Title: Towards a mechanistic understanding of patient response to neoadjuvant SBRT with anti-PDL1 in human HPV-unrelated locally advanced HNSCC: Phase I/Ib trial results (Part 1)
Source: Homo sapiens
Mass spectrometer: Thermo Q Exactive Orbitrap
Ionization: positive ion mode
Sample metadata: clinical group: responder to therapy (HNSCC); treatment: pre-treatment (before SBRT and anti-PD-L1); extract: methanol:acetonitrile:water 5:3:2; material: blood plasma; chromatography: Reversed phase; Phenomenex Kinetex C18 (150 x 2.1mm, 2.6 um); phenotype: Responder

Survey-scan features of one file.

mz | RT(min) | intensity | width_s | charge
570.355 | 3.84 | 8.2e4 | 4 | -
118.028 | 3.84 | 7.2e4 | 5 | -
196.997 | 3.84 | 5.9e4 | 4 | -
165.983 | 3.84 | 2.5e5 | 18 | -
125.530 | 3.84 | 2.4e5 | 7 | -
289.641 | 3.84 | 1.9e5 | 5 | -
137.037 | 3.84 | 1.7e5 | 6 | -
140.011 | 3.84 | 1.5e5 | 23 | -
116.015 | 3.84 | 1.3e5 | 4 | -
193.999 | 3.84 | 1.0e5 | 5 | -
122.071 | 3.84 | 8.3e4 | 9 | -
317.660 | 3.84 | 7.1e4 | 2 | -
134.032 | 3.84 | 6.9e4 | 3 | -
147.993 | 3.84 | 6.2e4 | 2 | -
482.324 | 3.85 | 3.4e5 | 5 | 1
168.999 | 3.85 | 2.5e5 | 15 | -
342.015 | 3.85 | 1.1e5 | 17 | -
380.256 | 3.85 | 1.0e5 | 6 | -
508.376 | 3.85 | 7.6e4 | 3 | -
411.769 | 3.85 | 7.3e4 | 3 | -
197.992 | 3.85 | 5.7e4 | 5 | -
153.033 | 3.85 | 5.4e4 | 3 | -
568.339 | 3.85 | 1.3e5 | 4 | -
190.979 | 3.85 | 1.3e5 | 20 | -
344.289 | 3.85 | 9.7e4 | 5 | -
212.986 | 3.85 | 7.6e4 | 5 | -
110.072 | 3.85 | 6.7e4 | 9 | -
650.439 | 3.85 | 6.7e4 | 2 | -
392.258 | 3.85 | 6.7e4 | 4 | -
93.504 | 3.85 | 6.4e4 | 5 | -
166.086 | 3.85 | 4.8e4 | 4 | -
112.967 | 3.86 | 1.1e5 | 13 | -
166.064 | 3.86 | 8.1e4 | 6 | -
127.972 | 3.86 | 7.0e4 | 16 | -
171.076 | 3.86 | 6.5e4 | 14 | -
102.510 | 3.86 | 6.4e4 | 4 | -
99.014 | 3.87 | 1.8e5 | 2 | -
82.066 | 3.87 | 1.4e5 | 16 | -
70.013 | 3.87 | 6.3e4 | 4 | -
109.076 | 3.87 | 5.3e4 | 3 | -
